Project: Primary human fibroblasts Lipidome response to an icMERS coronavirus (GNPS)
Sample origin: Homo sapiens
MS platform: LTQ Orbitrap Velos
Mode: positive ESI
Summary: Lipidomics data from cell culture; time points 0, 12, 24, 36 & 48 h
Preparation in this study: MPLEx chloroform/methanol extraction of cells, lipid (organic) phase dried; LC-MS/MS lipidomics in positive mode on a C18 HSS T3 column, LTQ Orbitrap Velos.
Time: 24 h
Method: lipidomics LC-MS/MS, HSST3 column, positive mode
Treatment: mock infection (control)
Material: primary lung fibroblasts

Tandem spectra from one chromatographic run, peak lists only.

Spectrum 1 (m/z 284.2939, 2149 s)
<pre>
- 266.1318 | 100
- 267.1947 | 47
- 248.2383 | 20
- 249.2484 | 13
- 242.2088 | 11
- 240.2208 | 10
- 223.0403 | 10
- 210.2653 | 8
- 182.1989 | 8
- 238.1703 | 7
- 239.2893 | 7
- 241.1795 | 6
- 256.1473 | 6
- 149.1867 | 6
- 175.0926 | 5
- 200.2407 | 5
- 155.1196 | 5
- 160.9980 | 4
</pre>

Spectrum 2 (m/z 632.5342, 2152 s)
<pre>
- 520.5195 | 100
- 519.5526 | 68
- 477.5150 | 18
- 518.5796 | 11
- 476.5096 | 10
- 478.5044 | 9
</pre>

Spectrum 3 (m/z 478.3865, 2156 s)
<pre>
- 460.4978 | 100
- 461.4462 | 82
- 459.6641 | 25
- 365.3011 | 14
- 442.2023 | 13
- 443.4735 | 13
- 418.4816 | 11
- 391.3067 | 9
- 419.4403 | 9
- 382.4284 | 8
- 435.4231 | 8
- 381.3703 | 8
- 422.5035 | 7
- 366.3276 | 6
- 423.3436 | 6
- 393.2372 | 6
- 402.6635 | 5
- 329.2210 | 5
</pre>

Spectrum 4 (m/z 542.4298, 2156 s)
<pre>
- 342.3266 | 100
- 341.3235 | 95
- 123.1166 | 56
- 340.3205 | 50
- 542.4291 | 36
- 124.1199 | 34
- 284.2660 | 15
- 285.2687 | 11
- 283.2625 | 10
- 102.0912 | 7
- 368.3425 | 6
- 125.1232 | 5
- 301.2926 | 5
- 367.3387 | 4
- 302.2951 | 4
</pre>

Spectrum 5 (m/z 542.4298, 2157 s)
<pre>
- 341.3353 | 100
- 342.3360 | 70
- 340.3450 | 51
- 284.2819 | 5
- 301.2994 | 4
- 525.5742 | 4
</pre>

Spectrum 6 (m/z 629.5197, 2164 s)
<pre>
- 517.5175 | 100
- 518.5143 | 33
- 431.4326 | 20
- 543.5524 | 19
- 475.4976 | 11
- 487.4845 | 8
- 476.4930 | 8
- 461.4183 | 5
- 611.5598 | 4
</pre>

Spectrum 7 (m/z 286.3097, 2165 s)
<pre>
- 286.3125 | 100
- 268.3122 | 21
- 269.2612 | 9
- 177.0929 | 8
- 226.2593 | 1
- 193.2453 | 1
</pre>

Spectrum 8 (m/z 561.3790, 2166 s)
<pre>
- 543.5115 | 100
- 503.5802 | 38
- 501.3719 | 37
- 502.4488 | 19
- 525.4544 | 17
- 542.5407 | 16
- 529.5671 | 16
- 544.4564 | 14
- 545.3483 | 11
- 505.3949 | 8
- 485.5493 | 7
- 417.3694 | 7
- 499.5979 | 7
- 419.3913 | 6
- 449.4091 | 6
- 373.3085 | 6
- 515.5731 | 6
- 524.5481 | 6
</pre>

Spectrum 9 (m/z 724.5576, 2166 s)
<pre>
- 630.5272 | 100
- 518.4062 | 16
- 227.1994 | 15
- 171.1373 | 9
- 184.0732 | 9
- 199.1678 | 8
- 255.2307 | 6
- 133.0856 | 6
- 146.9805 | 5
- 449.9168 | 4
</pre>

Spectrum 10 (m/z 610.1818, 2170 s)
<pre>
- 355.0693 | 100
- 285.0092 | 35
- 221.0838 | 28
- 299.0613 | 24
- 149.0446 | 19
- 239.0944 | 19
- 281.0508 | 13
- 400.9840 | 13
- 415.0358 | 10
- 418.9946 | 9
- 167.0551 | 6
- 344.9753 | 6
- 266.9986 | 5
</pre>

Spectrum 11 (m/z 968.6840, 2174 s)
<pre>
- 227.1999 | 100
- 283.2627 | 19
- 171.1375 | 18
</pre>

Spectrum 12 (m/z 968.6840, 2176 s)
<pre>
- 227.1889 | 100
- 283.2875 | 37
- 951.7942 | 17
- 255.2949 | 8
- 228.0337 | 4
- 950.8488 | 4
</pre>

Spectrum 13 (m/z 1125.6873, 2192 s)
<pre>
- 1040.8564 | 100
- 1108.0167 | 56
- 1076.9758 | 48
- 1009.5488 | 39
- 865.6921 | 38
- 1065.8141 | 36
- 1012.8026 | 29
- 1108.9089 | 29
- 828.4504 | 26
- 772.9840 | 25
- 863.3854 | 24
- 987.7704 | 24
- 940.2887 | 22
- 721.4512 | 22
- 1093.4575 | 21
- 815.5443 | 20
- 527.3731 | 20
- 883.5375 | 20
</pre>

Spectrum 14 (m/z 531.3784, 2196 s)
<pre>
- 377.1868 | 100
- 419.1970 | 86
- 433.2489 | 62
- 475.2579 | 42
- 363.1371 | 11
- 489.3106 | 9
- 227.0832 | 8
- 321.1252 | 8
- 123.1164 | 5
- 269.0935 | 4
</pre>

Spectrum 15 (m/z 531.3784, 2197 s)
<pre>
- 475.3018 | 100
- 513.4245 | 22
- 419.3164 | 8
- 489.4611 | 5
- 473.4854 | 5
</pre>

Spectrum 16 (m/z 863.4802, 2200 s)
<pre>
- 407.2545 | 100
- 505.2312 | 90
- 385.2727 | 84
- 120.9658 | 72
- 479.2153 | 72
- 381.2392 | 72
- 359.2572 | 59
- 195.0024 | 16
- 207.9977 | 10
- 119.0849 | 8
- 131.0851 | 7
- 91.0542 | 7
- 145.1006 | 7
- 487.2199 | 6
- 93.0698 | 5
- 776.5274 | 5
- 184.0728 | 5
- 461.2042 | 5
</pre>

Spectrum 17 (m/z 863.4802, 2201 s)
<pre>
- 505.3134 | 100
- 479.2967 | 57
- 845.6313 | 15
- 407.3190 | 10
- 381.3582 | 8
</pre>

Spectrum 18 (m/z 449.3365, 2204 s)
<pre>
- 431.3805 | 100
- 389.3613 | 22
- 413.3937 | 9
- 391.4052 | 9
- 375.2652 | 7
- 433.1326 | 7
- 432.3434 | 7
- 349.3876 | 7
- 393.2529 | 6
- 123.0931 | 5
- 403.3217 | 5
- 165.1683 | 4
</pre>

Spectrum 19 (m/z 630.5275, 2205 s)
<pre>
- 519.4527 | 100
- 518.4792 | 28
- 476.5385 | 11
- 477.4777 | 10
</pre>

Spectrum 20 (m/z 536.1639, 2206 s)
<pre>
- 299.0613 | 100
- 149.0446 | 60
- 281.0507 | 57
- 344.9756 | 32
- 415.0358 | 19
- 167.0551 | 19
- 359.0280 | 14
- 221.0838 | 11
- 223.0632 | 8
- 341.0172 | 8
- 225.0425 | 7
- 326.9651 | 7
- 239.0943 | 7
</pre>

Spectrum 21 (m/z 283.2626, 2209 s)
<pre>
- 265.2301 | 100
- 266.2347 | 22
- 247.2686 | 19
- 177.1723 | 13
- 248.2997 | 11
- 237.2260 | 10
- 223.1432 | 9
- 123.0807 | 7
- 197.1099 | 7
- 213.2282 | 6
- 149.1317 | 4
- 181.1375 | 4
</pre>

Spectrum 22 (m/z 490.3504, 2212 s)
<pre>
- 473.3538 | 100
- 455.4075 | 18
- 472.6578 | 15
- 329.1501 | 14
- 151.1613 | 6
- 471.8579 | 6
</pre>

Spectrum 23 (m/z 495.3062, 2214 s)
<pre>
- 477.4854 | 100
- 448.5176 | 36
- 476.5048 | 31
- 439.3261 | 22
- 453.2809 | 13
- 478.4571 | 13
- 463.5242 | 11
- 437.4702 | 10
- 435.5074 | 9
- 449.4275 | 4
</pre>

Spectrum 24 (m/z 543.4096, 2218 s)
<pre>
- 487.2958 | 100
- 431.2335 | 39
- 281.1296 | 14
- 431.3392 | 6
</pre>

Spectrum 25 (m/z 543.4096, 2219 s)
<pre>
- 487.3271 | 100
- 431.3960 | 17
- 525.5366 | 16
- 526.4222 | 9
- 500.4637 | 6
</pre>

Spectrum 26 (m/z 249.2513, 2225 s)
<pre>
- 132.1175 | 100
- 231.1683 | 17
</pre>

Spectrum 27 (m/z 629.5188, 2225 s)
<pre>
- 629.5206 | 100
- 517.3963 | 35
- 431.3356 | 17
- 475.3980 | 8
- 543.4598 | 7
- 487.3978 | 3
- 461.3338 | 2
- 614.4968 | 2
- 363.2734 | 1
</pre>

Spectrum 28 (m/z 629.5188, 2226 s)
<pre>
- 517.4489 | 100
- 431.4042 | 20
- 543.5121 | 15
- 487.4445 | 7
- 475.4562 | 5
- 461.3931 | 5
</pre>

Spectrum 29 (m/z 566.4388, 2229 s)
<pre>
- 369.3579 | 100
- 548.3884 | 98
- 549.4962 | 71
- 531.4756 | 23
- 530.5129 | 20
- 508.5206 | 16
- 506.5340 | 14
- 478.7860 | 12
- 511.4346 | 12
- 311.3729 | 10
- 534.5501 | 10
- 507.5240 | 9
- 510.6612 | 7
- 503.4199 | 7
- 550.2165 | 7
- 522.6364 | 6
- 492.6891 | 6
- 449.3345 | 6
</pre>

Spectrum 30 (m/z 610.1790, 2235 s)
<pre>
- 355.0693 | 100
- 285.0091 | 36
- 221.0837 | 28
- 299.0613 | 23
- 239.0943 | 18
- 149.0446 | 18
- 281.0508 | 14
- 400.9840 | 12
- 415.0363 | 11
- 418.9948 | 8
- 344.9757 | 6
- 167.0552 | 6
- 266.9987 | 5
</pre>

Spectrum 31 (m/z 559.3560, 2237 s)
<pre>
- 503.4253 | 100
- 541.5452 | 50
- 502.5681 | 31
- 542.5389 | 25
- 501.4633 | 20
- 540.6711 | 13
- 447.3067 | 9
- 523.7669 | 9
- 499.4716 | 7
- 475.4541 | 6
- 500.7093 | 6
- 527.5566 | 5
- 524.6270 | 5
- 485.3655 | 4
</pre>

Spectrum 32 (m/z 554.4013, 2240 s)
<pre>
- 537.5132 | 100
- 536.5467 | 97
- 519.4815 | 34
- 469.2582 | 28
- 535.5958 | 25
- 496.4434 | 21
- 518.4020 | 19
- 453.4696 | 19
- 494.2336 | 18
- 441.3567 | 11
- 498.3875 | 10
- 473.5054 | 9
- 540.5736 | 9
- 467.4628 | 9
- 286.2234 | 9
- 368.1427 | 8
- 497.5012 | 8
- 341.2132 | 8
</pre>

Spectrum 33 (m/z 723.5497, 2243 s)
<pre>
- 691.4746 | 100
- 184.0728 | 33
- 629.5153 | 15
- 133.0858 | 11
- 146.9819 | 10
- 535.4005 | 8
- 625.5178 | 8
- 603.5287 | 7
- 505.3418 | 7
- 181.0822 | 5
- 164.9212 | 5
- 237.1358 | 5
- 348.1908 | 4
- 291.2260 | 4
- 347.7315 | 4
- 667.3737 | 4
</pre>

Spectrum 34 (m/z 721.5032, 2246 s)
<pre>
- 184.0730 | 100
- 185.0760 | 8
</pre>

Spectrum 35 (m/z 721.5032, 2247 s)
<pre>
- 571.4158 | 100
- 703.6057 | 65
- 606.6732 | 27
- 661.6666 | 22
- 663.6200 | 21
- 658.3192 | 17
- 184.0693 | 17
- 689.6390 | 16
- 704.5828 | 15
- 465.3129 | 13
- 397.3382 | 12
- 702.6807 | 11
- 597.6794 | 11
- 468.4913 | 10
- 710.0128 | 9
- 437.1673 | 9
- 685.4872 | 8
- 572.2217 | 8
</pre>

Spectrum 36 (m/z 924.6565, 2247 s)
<pre>
- 227.1999 | 100
- 283.2626 | 17
- 171.1376 | 16
- 199.1686 | 6
- 255.2312 | 5
</pre>

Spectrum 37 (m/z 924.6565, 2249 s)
<pre>
- 227.1473 | 100
- 283.2601 | 24
- 907.7303 | 18
- 255.2172 | 9
- 906.7585 | 7
- 839.6348 | 6
</pre>

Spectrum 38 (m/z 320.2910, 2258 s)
<pre>
- 302.2387 | 100
- 303.1614 | 32
- 194.2214 | 26
- 137.0810 | 24
- 152.1357 | 20
- 243.1434 | 12
- 180.1718 | 12
- 263.2332 | 11
- 201.1080 | 10
- 125.1151 | 10
- 250.2578 | 9
- 261.1460 | 8
- 219.1799 | 8
- 164.1896 | 7
- 218.1932 | 7
- 177.2005 | 7
- 208.2620 | 7
- 236.2165 | 7
</pre>

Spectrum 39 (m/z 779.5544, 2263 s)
<pre>
- 761.6976 | 100
- 719.6804 | 76
- 721.6550 | 66
- 720.5934 | 53
- 747.5988 | 44
- 655.7025 | 44
- 743.8398 | 35
- 762.6682 | 34
- 591.6003 | 31
- 594.7501 | 30
- 661.6050 | 28
- 744.7876 | 26
- 694.3987 | 25
- 733.6410 | 23
- 495.5250 | 21
- 649.5612 | 20
- 629.6461 | 19
- 691.0112 | 19
</pre>

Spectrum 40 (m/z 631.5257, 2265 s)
<pre>
- 519.4547 | 100
- 518.4953 | 54
- 545.5402 | 15
- 432.3927 | 13
- 433.3899 | 12
- 517.5520 | 8
- 544.5285 | 6
- 489.4934 | 6
- 476.4860 | 5
- 431.3683 | 4
- 477.4587 | 4
</pre>

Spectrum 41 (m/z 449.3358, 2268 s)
<pre>
- 431.4219 | 100
- 389.4271 | 13
- 432.3860 | 10
- 391.3925 | 9
- 123.1648 | 8
- 419.4998 | 6
- 393.2504 | 5
- 433.2304 | 5
- 349.3667 | 4
- 151.1631 | 4
- 375.4522 | 4
- 351.3332 | 4
</pre>

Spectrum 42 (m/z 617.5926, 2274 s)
<pre>
- 255.2428 | 100
- 227.2286 | 95
- 599.5272 | 52
- 320.3884 | 38
- 600.4373 | 19
- 559.4903 | 17
- 561.3334 | 16
- 256.2281 | 13
- 606.5526 | 13
- 228.2231 | 11
- 558.3859 | 10
- 283.3213 | 10
- 518.0901 | 7
- 557.4537 | 7
- 585.5054 | 7
- 515.5496 | 7
- 532.3032 | 7
- 573.8623 | 7
</pre>

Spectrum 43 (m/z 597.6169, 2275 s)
<pre>
- 299.2911 | 100
- 300.2939 | 58
- 298.3013 | 46
- 579.5554 | 10
- 580.6342 | 7
</pre>

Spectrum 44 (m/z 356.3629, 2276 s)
<pre>
- 338.4082 | 100
- 339.3120 | 40
- 300.3438 | 23
- 269.0470 | 10
- 268.1628 | 10
- 295.3380 | 8
- 328.2676 | 7
- 283.2321 | 4
</pre>

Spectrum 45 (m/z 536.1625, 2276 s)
<pre>
- 299.0612 | 100
- 281.0507 | 62
- 149.0446 | 50
- 415.0357 | 45
- 344.9756 | 21
- 359.0278 | 16
- 167.0551 | 14
- 221.0836 | 11
- 223.0631 | 11
- 341.0172 | 9
- 239.0943 | 7
- 326.9651 | 5
</pre>

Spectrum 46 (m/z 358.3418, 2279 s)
<pre>
- 298.3539 | 100
- 341.3232 | 12
- 299.2011 | 5
</pre>

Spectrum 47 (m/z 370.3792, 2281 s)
<pre>
- 355.1077 | 100
- 353.3791 | 65
- 259.2557 | 39
- 241.1872 | 13
- 147.1751 | 11
- 339.3785 | 8
- 335.3900 | 8
- 354.1853 | 8
- 129.1148 | 7
- 203.2535 | 6
- 336.3568 | 6
</pre>

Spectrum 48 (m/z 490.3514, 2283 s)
<pre>
- 473.3744 | 100
- 455.4237 | 23
- 329.1577 | 16
- 471.8345 | 9
- 430.3944 | 6
- 474.0676 | 5
- 151.0972 | 5
</pre>

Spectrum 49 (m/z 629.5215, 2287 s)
<pre>
- 629.5209 | 100
- 517.3966 | 41
- 431.3360 | 21
- 543.4605 | 8
- 475.3983 | 8
- 461.3340 | 3
- 487.3979 | 3
- 614.4977 | 2
- 363.2736 | 2
</pre>

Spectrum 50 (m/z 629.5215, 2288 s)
<pre>
- 517.4629 | 100
- 431.3662 | 19
- 543.5302 | 15
- 487.4198 | 7
- 461.3897 | 5
</pre>

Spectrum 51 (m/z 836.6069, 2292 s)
<pre>
- 227.1316 | 100
- 819.6512 | 25
- 651.5544 | 12
- 749.6115 | 7
- 487.3509 | 5
</pre>

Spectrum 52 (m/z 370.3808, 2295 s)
<pre>
- 352.3674 | 100
- 314.3517 | 10
- 353.3243 | 9
- 325.3658 | 8
- 335.3309 | 7
- 323.3355 | 7
</pre>

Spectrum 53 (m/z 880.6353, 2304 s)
<pre>
- 227.2000 | 100
- 283.2627 | 16
- 171.1376 | 16
</pre>

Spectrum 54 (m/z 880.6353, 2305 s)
<pre>
- 227.1796 | 100
- 283.2751 | 27
- 863.8108 | 18
- 793.6233 | 9
- 862.7275 | 7
</pre>

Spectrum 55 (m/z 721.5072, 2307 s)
<pre>
- 184.0730 | 100
- 309.2771 | 15
- 310.2831 | 9
- 213.1484 | 9
- 185.0770 | 7
- 369.3496 | 7
- 146.9815 | 5
- 465.2325 | 5
- 291.0229 | 4
- 214.1504 | 4
- 437.2082 | 4
</pre>

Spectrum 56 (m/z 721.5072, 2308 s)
<pre>
- 703.7327 | 100
- 353.2094 | 52
- 689.5979 | 42
- 661.7719 | 39
- 663.6448 | 37
- 704.7744 | 35
- 672.6366 | 31
- 662.6530 | 30
- 623.6387 | 28
- 702.8534 | 25
- 606.7336 | 24
- 184.0855 | 19
- 636.6520 | 18
- 633.5806 | 17
- 309.3654 | 15
- 685.4186 | 15
- 601.5732 | 14
- 705.6375 | 14
</pre>

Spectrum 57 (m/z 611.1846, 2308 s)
<pre>
- 356.0698 | 100
- 355.0692 | 73
- 285.0091 | 49
- 286.0091 | 36
- 221.0838 | 35
- 149.0446 | 34
- 299.0612 | 30
- 239.0943 | 26
- 300.0619 | 23
- 222.0847 | 19
- 281.0508 | 17
- 401.9844 | 16
- 240.0953 | 13
- 416.0356 | 13
- 419.9947 | 12
- 282.0512 | 12
- 167.0553 | 10
- 400.9832 | 8
</pre>

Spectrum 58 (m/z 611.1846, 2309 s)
<pre>
- 356.1117 | 100
- 355.1206 | 63
- 578.1132 | 8
- 593.5433 | 8
- 594.3068 | 7
- 372.1221 | 5
- 282.0678 | 5
- 221.1007 | 4
- 281.0795 | 4
- 356.8907 | 4
</pre>

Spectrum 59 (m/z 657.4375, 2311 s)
<pre>
- 639.5571 | 100
- 640.5603 | 53
- 597.4366 | 33
- 613.5645 | 21
- 572.2608 | 19
- 537.6910 | 16
- 559.5609 | 15
- 599.6325 | 15
- 555.5887 | 14
- 625.6555 | 13
- 610.7241 | 12
- 601.3906 | 12
- 598.6462 | 12
- 567.5460 | 12
- 621.6061 | 11
- 581.5018 | 10
- 327.2598 | 9
- 572.9279 | 9
</pre>

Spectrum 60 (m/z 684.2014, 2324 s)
<pre>
- 359.0277 | 100
- 341.0171 | 51
- 149.0444 | 45
- 225.0422 | 41
- 285.0089 | 37
- 221.0836 | 33
- 355.0692 | 30
- 299.0611 | 23
- 239.0940 | 22
- 400.9843 | 14
- 167.0548 | 13
- 281.0504 | 11
- 418.9937 | 8
- 429.0888 | 6
- 552.6077 | 6
- 223.0629 | 6
- 324.9849 | 6
- 266.9977 | 4
</pre>
